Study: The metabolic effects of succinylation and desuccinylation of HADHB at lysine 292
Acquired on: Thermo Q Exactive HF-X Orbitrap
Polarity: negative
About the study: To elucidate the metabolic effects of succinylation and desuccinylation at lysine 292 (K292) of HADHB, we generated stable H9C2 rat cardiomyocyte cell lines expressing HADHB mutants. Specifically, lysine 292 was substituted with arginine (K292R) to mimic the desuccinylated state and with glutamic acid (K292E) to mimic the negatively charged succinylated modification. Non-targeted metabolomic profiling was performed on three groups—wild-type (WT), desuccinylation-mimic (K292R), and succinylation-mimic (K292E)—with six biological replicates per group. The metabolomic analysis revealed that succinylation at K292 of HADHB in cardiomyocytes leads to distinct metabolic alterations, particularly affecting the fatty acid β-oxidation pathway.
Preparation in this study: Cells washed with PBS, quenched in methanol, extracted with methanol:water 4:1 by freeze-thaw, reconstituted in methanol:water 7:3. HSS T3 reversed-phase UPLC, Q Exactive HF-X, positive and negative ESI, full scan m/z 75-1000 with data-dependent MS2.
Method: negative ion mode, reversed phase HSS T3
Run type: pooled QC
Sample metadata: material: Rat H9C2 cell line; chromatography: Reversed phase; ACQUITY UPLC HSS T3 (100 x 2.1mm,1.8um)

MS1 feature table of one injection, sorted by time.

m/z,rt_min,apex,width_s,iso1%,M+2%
136.051,2.36,7.8e5,8,-,-
126.030,2.36,6.7e5,9,-,-
158.126,2.36,6.1e5,7,-,-
204.042,2.36,5.8e5,3,-,-
91.028,2.36,5.6e5,13,-,-
108.019,2.36,5.3e5,6,-,-
148.050,2.36,5.3e5,7,-,-
728.155,2.37,2.7e6,7,28,-
312.999,2.37,9.2e5,14,-,-
301.010,2.37,6.9e5,6,-,-
279.026,2.37,6.5e5,4,-,-
119.039,2.37,6.2e5,9,-,-
144.029,2.37,4.8e5,13,-,-
259.130,2.38,4.1e6,11,-,-
297.443,2.38,2.5e6,72,-,-
503.692,2.38,2.4e6,4,33,-
363.571,2.38,2.2e6,7,-,-
342.566,2.38,1.9e6,10,-,-
921.354,2.38,1.1e6,7,-,-
319.096,2.38,1.0e6,7,-,-
986.411,2.38,9.5e5,5,-,-
227.031,2.38,7.4e5,7,-,-
270.845,2.38,6.0e5,14,-,-
199.059,2.38,5.6e5,9,-,-
129.043,2.40,3.0e6,4,-,-
143.034,2.40,1.7e6,133,-,-
170.901,2.40,6.4e5,7,-,-
138.134,2.40,5.0e5,12,-,-
115.002,2.40,4.9e5,7,-,-
217.064,2.41,3.2e6,7,-,-
129.073,2.41,1.2e6,7,-,-
183.077,2.41,8.3e5,6,-,-
558.900,2.41,7.6e5,38,-,-
272.441,2.41,6.8e5,25,-,-
316.421,2.41,6.5e5,7,-,-
82.029,2.41,6.3e5,22,-,-
136.099,2.41,5.3e5,39,-,-
129.064,2.42,4.5e6,8,-,-
899.374,2.42,3.4e6,7,45,-
128.017,2.42,1.4e6,15,-,-
96.955,2.42,6.1e5,13,-,-
229.214,2.43,1.8e6,107,-,-
460.174,2.43,1.3e6,6,-,-
85.065,2.43,1.1e6,20,-,-
591.248,2.43,1.1e6,6,-,-
214.032,2.43,5.6e5,4,-,-
190.053,2.45,2.7e6,8,-,-
462.114,2.45,1.9e6,7,-,-
524.929,2.45,1.2e6,56,-,-
157.012,2.45,5.9e5,10,-,-
194.936,2.45,5.5e5,14,-,-
113.023,2.46,2.7e6,263,-,-
154.918,2.46,6.4e5,27,-,-
99.019,2.46,6.0e5,19,-,-
83.049,2.46,5.5e5,22,-,-
260.564,2.46,5.0e5,5,-,-
240.977,2.47,1.6e6,29,-,-
370.580,2.47,1.6e6,10,-,-
168.019,2.47,1.3e6,8,-,-
164.835,2.47,1.1e6,23,-,-
535.080,2.47,8.6e5,12,-,-
227.041,2.48,5.6e6,7,-,-
171.011,2.48,3.2e6,8,-,-
202.996,2.48,2.1e6,6,-,-
204.993,2.48,7.9e5,7,-,-
246.079,2.48,5.4e5,3,-,-
144.044,2.48,5.4e5,30,-,-
162.838,2.50,3.1e6,66,-,-
158.081,2.50,2.3e6,13,-,-
149.009,2.50,1.7e6,6,-,-
250.144,2.50,1.1e6,19,-,-
252.088,2.50,7.7e5,9,-,-
282.957,2.50,7.6e5,27,-,-
228.041,2.50,7.2e5,5,-,-
535.871,2.50,6.1e5,17,-,-
271.940,2.51,2.3e6,42,-,-
382.550,2.51,2.2e6,20,35,-
507.156,2.51,1.2e6,9,-,-
150.988,2.51,7.8e5,7,-,-
169.016,2.51,7.7e5,5,-,-
208.983,2.51,7.4e5,74,-,-
280.979,2.51,7.2e5,38,-,-
148.043,2.51,6.7e5,64,-,-
169.991,2.51,5.4e5,10,-,-
127.000,2.51,4.5e5,6,-,-
243.170,2.52,7.7e5,4,-,-
156.066,2.52,7.6e5,23,-,-
272.842,2.52,4.5e5,9,-,-
147.065,2.52,4.5e5,4,-,-
391.570,2.53,1.8e6,8,28,-
209.989,2.53,1.3e6,11,-,-
293.114,2.53,1.1e6,7,-,-
252.904,2.53,5.7e5,16,-,-
108.044,2.53,5.2e5,8,-,-
189.076,2.53,5.0e5,5,-,-
127.039,2.55,2.3e6,29,-,-
236.931,2.55,1.1e6,49,-,-
449.682,2.55,5.8e5,6,-,-
126.001,2.55,5.7e5,15,-,-
128.040,2.55,5.3e5,14,-,-
94.029,2.55,4.9e5,11,-,-
101.060,2.56,5.6e6,14,-,-
131.070,2.56,2.9e6,21,-,-
784.145,2.56,2.1e6,7,46,-
452.116,2.56,7.0e5,5,-,-
241.069,2.56,6.2e5,18,-,-
170.901,2.56,6.1e5,23,-,-
94.989,2.56,5.3e5,11,-,-
117.074,2.56,5.0e5,41,-,-
88.987,2.56,4.6e5,7,-,-
187.014,2.57,4.5e6,9,-,-
249.014,2.57,2.6e6,17,-,-
171.027,2.57,1.7e6,99,-,-
281.100,2.57,1.3e6,7,-,-
128.671,2.57,9.8e5,8,-,-
111.044,2.57,8.0e5,34,-,-
129.440,2.57,7.2e5,8,-,-
293.062,2.57,7.1e5,17,-,-
143.020,2.57,6.5e5,11,-,-
306.973,2.57,6.4e5,14,-,-
154.919,2.57,6.1e5,27,-,-
121.038,2.57,6.1e5,26,-,-
260.976,2.58,1.9e6,57,-,-
189.011,2.58,1.4e6,7,-,-
198.975,2.58,9.3e5,52,-,-
227.030,2.58,7.6e5,6,-,-
387.027,2.58,6.0e5,21,-,-
160.841,2.60,3.0e6,67,-,-
85.028,2.60,1.2e6,32,-,-
119.946,2.60,7.6e5,39,-,-
127.014,2.60,6.9e5,45,-,-
234.869,2.60,4.4e5,30,-,-
153.022,2.61,1.0e6,11,-,-
242.079,2.61,7.0e5,42,-,-
782.132,2.62,8.4e5,14,-,-
96.962,2.62,7.8e5,8,-,-
116.042,2.62,5.7e5,18,-,-
565.050,2.62,5.4e5,7,-,-
535.080,2.62,5.4e5,8,-,-
96.955,2.62,5.2e5,5,-,-
390.561,2.63,2.3e6,10,36,-
434.131,2.63,2.0e6,13,28,-
124.039,2.63,1.1e6,50,-,-
263.140,2.63,8.7e5,6,-,-
203.092,2.63,6.4e5,15,-,-
141.029,2.63,5.7e5,20,-,-
119.039,2.63,5.3e5,12,-,-
108.019,2.63,4.7e5,11,-,-
273.055,2.65,1.2e6,4,-,-
258.913,2.65,7.4e5,19,-,-
309.032,2.65,6.1e5,5,-,-
174.946,2.65,5.9e5,62,-,-
178.963,2.65,5.7e5,36,-,-
305.068,2.65,4.4e5,5,-,-
607.294,2.66,1.2e6,4,-,-
386.113,2.66,1.2e6,6,-,-
426.144,2.66,1.0e6,8,-,-
187.061,2.66,7.2e5,34,-,-
160.060,2.66,4.5e5,4,-,-
403.554,2.67,3.2e6,19,-,-
394.058,2.67,2.5e6,4,-,-
298.931,2.67,7.0e5,29,-,-
297.944,2.67,4.8e5,10,-,-
305.022,2.68,1.5e6,56,-,-
359.077,2.68,8.6e5,6,-,-
189.076,2.68,5.4e5,23,-,-
126.030,2.68,4.6e5,52,-,-
588.219,2.70,7.2e5,8,-,-
277.122,2.70,6.3e5,5,-,-
344.181,2.70,5.1e5,6,-,-
197.807,2.70,4.9e5,21,-,-
142.019,2.71,2.5e6,169,-,-
577.278,2.71,1.9e6,6,42,-
188.092,2.71,1.4e6,9,-,-
316.189,2.71,8.9e5,4,-,-
313.100,2.71,6.7e5,4,-,-
454.572,2.71,6.5e5,23,-,-
157.012,2.71,5.3e5,50,-,-
127.000,2.71,5.2e5,23,-,-
106.040,2.72,3.1e6,8,-,-
404.055,2.72,1.2e6,20,-,-
91.028,2.72,5.7e5,16,-,-
210.910,2.72,5.5e5,41,-,-
136.051,2.72,5.4e5,10,-,-
85.003,2.72,5.4e5,4,-,-
134.035,2.72,5.2e5,7,-,-
155.034,2.72,4.9e5,11,-,-
149.076,2.72,4.6e5,12,-,-
229.028,2.72,4.6e5,11,-,-
138.055,2.73,1.6e6,7,-,-
219.107,2.73,1.1e6,7,-,-
269.211,2.73,1.0e6,144,-,-
793.300,2.73,1.0e6,5,-,-
94.989,2.73,5.1e5,23,-,-
243.171,2.75,3.2e6,5,-,-
218.103,2.75,2.1e6,14,-,-
300.192,2.75,6.2e5,5,-,-
152.883,2.75,6.1e5,59,-,-
328.059,2.75,4.3e5,17,-,-
771.316,2.76,4.8e6,6,37,11
385.153,2.76,2.0e6,7,35,-
172.097,2.76,7.1e5,10,-,-
99.019,2.76,6.8e5,11,-,-
565.043,2.76,6.3e5,17,-,-
422.106,2.76,6.0e5,12,-,-
266.089,2.76,4.9e5,21,-,-
162.893,2.76,4.7e5,86,-,-
110.024,2.80,8.0e5,67,-,-
119.038,2.80,7.9e5,8,-,-
329.122,2.80,6.0e5,6,-,-
273.127,2.81,9.8e5,5,-,-
342.566,2.81,5.5e5,18,-,-
196.010,2.82,1.2e6,10,-,-
860.397,2.82,7.4e5,5,-,-
252.100,2.82,7.4e5,5,-,-
399.568,2.82,4.4e5,10,-,-
144.029,2.82,4.4e5,43,-,-
184.061,2.82,4.3e5,17,-,-
94.924,2.83,4.9e6,28,-,-
137.023,2.83,3.1e6,12,-,-
157.050,2.85,3.5e6,8,12,-
422.159,2.85,6.6e5,15,-,-
638.421,2.85,5.7e5,5,-,-
426.130,2.86,6.5e5,14,-,-
186.883,2.86,5.4e5,11,-,-
404.149,2.87,4.5e6,12,22,-
201.076,2.87,7.9e5,47,-,-
188.074,2.87,5.5e5,8,-,-
243.171,2.88,3.5e6,5,14,-
232.975,2.88,2.6e6,102,-,-
370.581,2.88,1.1e6,10,36,-
742.169,2.88,8.8e5,10,-,-
188.038,2.88,7.7e5,11,-,-
119.016,2.90,4.8e5,8,-,-
847.949,2.90,4.8e5,5,-,-
352.131,2.91,2.3e6,5,24,-
848.439,2.91,6.5e5,3,-,-
314.905,2.91,4.9e5,20,-,-
213.149,2.91,4.8e5,51,-,-
368.105,2.91,4.4e5,3,-,-
179.055,2.92,4.2e6,305,-,-
141.055,2.92,1.2e6,60,-,-
172.990,2.92,4.7e5,6,-,-
180.989,2.92,4.6e5,28,-,-
160.069,2.92,4.4e5,7,-,-
297.944,2.92,4.3e5,11,-,-
184.885,2.93,5.6e5,61,-,-
260.053,2.93,4.7e5,8,-,-
468.281,2.95,7.9e5,6,-,-
236.009,2.95,5.3e5,6,-,-
210.929,2.95,5.0e5,41,-,-
260.096,2.96,2.5e6,6,-,-
134.060,2.96,6.4e5,11,-,-
97.065,2.96,5.8e5,31,-,-
282.078,2.96,5.6e5,4,-,-
159.065,2.97,4.1e6,10,-,-
182.118,2.97,6.1e5,7,-,-
314.979,2.97,5.3e5,46,-,-
165.074,2.97,5.1e5,47,-,-
539.129,2.97,4.4e5,6,-,-
199.133,2.98,1.1e6,165,-,-
838.968,2.98,6.5e5,5,97,-
154.918,3.00,4.8e5,31,-,-
261.099,3.00,4.4e5,5,-,-
429.234,3.01,9.1e5,5,-,-
604.356,3.01,7.1e5,4,-,-
227.013,3.01,5.7e5,6,-,-
179.070,3.01,5.5e5,11,-,-
109.028,3.02,1.0e6,6,-,-
405.189,3.02,5.4e5,8,-,-
195.810,3.02,4.6e5,35,-,-
210.076,3.02,4.3e5,11,-,-
454.145,3.03,6.7e5,6,-,-
96.977,3.03,6.6e5,5,-,-
145.086,3.05,2.9e6,14,-,-
252.087,3.05,1.6e6,7,-,-
163.039,3.05,1.3e6,12,-,-
108.044,3.05,6.4e5,24,-,-
277.155,3.06,8.8e5,6,-,-
186.113,3.06,6.2e5,6,-,-
579.024,3.06,4.9e5,18,-,-
491.685,3.07,1.9e6,4,57,-
180.066,3.07,4.8e5,52,-,-
510.675,3.07,4.5e5,3,-,-
984.388,3.08,1.0e6,5,64,-
241.119,3.08,9.8e5,8,-,-
570.277,3.08,8.7e5,5,-,-
79.956,3.08,5.3e5,10,-,-
136.039,3.08,4.3e5,44,-,-
225.007,3.10,3.7e6,11,-,-
491.690,3.10,2.0e6,5,55,-
208.930,3.10,1.2e6,54,-,-
215.092,3.10,6.9e5,47,-,-
166.050,3.10,6.1e5,53,-,-
167.034,3.10,5.2e5,13,-,-
226.007,3.10,5.1e5,11,-,-
170.832,3.10,4.5e5,22,-,-
278.994,3.11,1.5e6,8,-,-
197.807,3.11,5.9e5,17,-,-
612.273,3.12,2.1e6,6,75,-
203.092,3.12,8.2e5,7,-,-
313.073,3.12,8.0e5,9,-,-
92.024,3.12,5.4e5,18,-,-
131.016,3.12,4.8e5,5,-,-
280.993,3.12,4.5e5,7,-,-
611.834,3.14,7.8e5,4,-,-
460.174,3.14,5.2e5,11,-,-
257.239,3.14,4.4e5,53,-,-
236.095,3.15,6.6e5,8,-,-
146.965,3.15,4.5e5,50,-,-
473.258,3.16,1.3e6,5,-,-
449.214,3.16,8.0e5,5,-,-
351.027,3.16,6.0e5,9,-,-
240.080,3.16,4.6e5,25,-,-
158.081,3.17,2.7e6,17,-,-
289.027,3.17,6.0e5,11,-,-
134.864,3.20,1.6e6,158,-,-
211.045,3.20,6.0e5,7,-,-
115.002,3.20,5.2e5,58,-,-
170.901,3.20,4.4e5,4,-,-
238.107,3.21,1.9e6,5,-,-
214.064,3.21,7.3e5,5,-,-
178.086,3.21,4.9e5,6,-,-
176.071,3.21,4.4e5,12,-,-
182.081,3.21,4.2e5,11,-,-
282.967,3.22,4.8e5,15,-,-
277.155,3.24,2.7e6,5,-,-
673.371,3.24,6.8e5,6,108,-
333.111,3.25,2.0e6,5,20,-
577.293,3.25,1.1e6,4,63,-
149.023,3.25,1.1e6,9,-,-
501.177,3.25,6.9e5,7,-,-
368.147,3.25,6.3e5,11,-,-
479.196,3.26,5.5e6,6,34,12
185.154,3.26,1.1e6,98,-,-
139.075,3.26,4.8e5,62,-,-
449.655,3.26,4.7e5,7,-,-
118.040,3.27,2.1e6,5,-,-
878.339,3.27,1.2e6,7,41,-
593.276,3.27,1.0e6,5,59,-
102.027,3.27,9.7e5,174,-,-
275.103,3.27,7.2e5,6,-,-
180.989,3.27,4.7e5,53,-,-
438.666,3.29,4.7e6,8,53,-
391.570,3.29,1.5e6,13,-,-
410.563,3.29,1.2e6,25,-,-
784.144,3.29,1.2e6,17,31,-
213.074,3.29,1.1e6,10,-,-
488.162,3.29,7.2e5,6,-,-
493.239,3.29,6.3e5,5,-,-
184.097,3.29,4.4e5,11,-,-
197.093,3.30,1.3e6,6,-,-
517.286,3.30,1.2e6,5,-,-
289.086,3.30,6.1e5,14,-,-
266.089,3.30,4.3e5,20,-,-
215.129,3.30,4.2e5,21,-,-
267.057,3.30,4.2e5,4,-,-
231.081,3.31,5.1e6,6,9,-
125.023,3.32,1.8e6,17,-,-
526.786,3.32,7.6e5,6,-,-
417.321,3.32,4.2e5,35,-,-
96.963,3.34,6.5e5,23,-,-
189.029,3.34,6.2e5,11,-,-
149.060,3.34,5.7e5,33,-,-
153.055,3.34,5.5e5,44,-,-
740.890,3.34,4.9e5,6,-,-
193.007,3.35,1.2e6,5,-,-
222.090,3.35,7.9e5,5,-,-
268.117,3.35,5.9e5,7,-,-
85.065,3.35,5.5e5,11,-,-
125.060,3.35,5.0e5,38,-,-
185.027,3.35,4.7e5,13,-,-
573.116,3.36,1.5e6,8,44,-
132.867,3.36,1.5e6,102,-,-
277.018,3.36,1.4e6,10,-,-
392.072,3.36,6.4e5,9,-,-
125.096,3.36,5.0e5,8,-,-
403.997,3.36,4.7e5,11,-,-
213.963,3.37,4.2e6,10,8,9
172.097,3.37,2.7e6,8,-,-
379.587,3.37,9.0e5,11,59,-
153.019,3.37,6.4e5,11,-,-
468.144,3.39,6.5e5,8,-,-
717.411,3.39,4.8e5,5,-,-
227.092,3.39,4.5e5,13,-,-
136.862,3.40,6.8e5,76,-,-
731.413,3.40,5.2e5,4,-,-
338.047,3.40,5.2e5,16,-,-
181.086,3.40,4.5e5,20,-,-
379.085,3.41,2.7e6,9,19,-
561.312,3.41,7.9e5,5,-,-
354.052,3.41,6.1e5,4,-,-
299.005,3.41,5.3e5,34,-,-
240.124,3.42,3.6e6,5,-,-
372.087,3.42,2.6e6,5,-,-
202.107,3.42,2.3e6,11,15,-
436.122,3.42,1.6e6,12,24,-
394.069,3.42,1.2e6,5,-,-
467.205,3.42,1.1e6,7,-,-
431.227,3.42,8.9e5,5,-,-
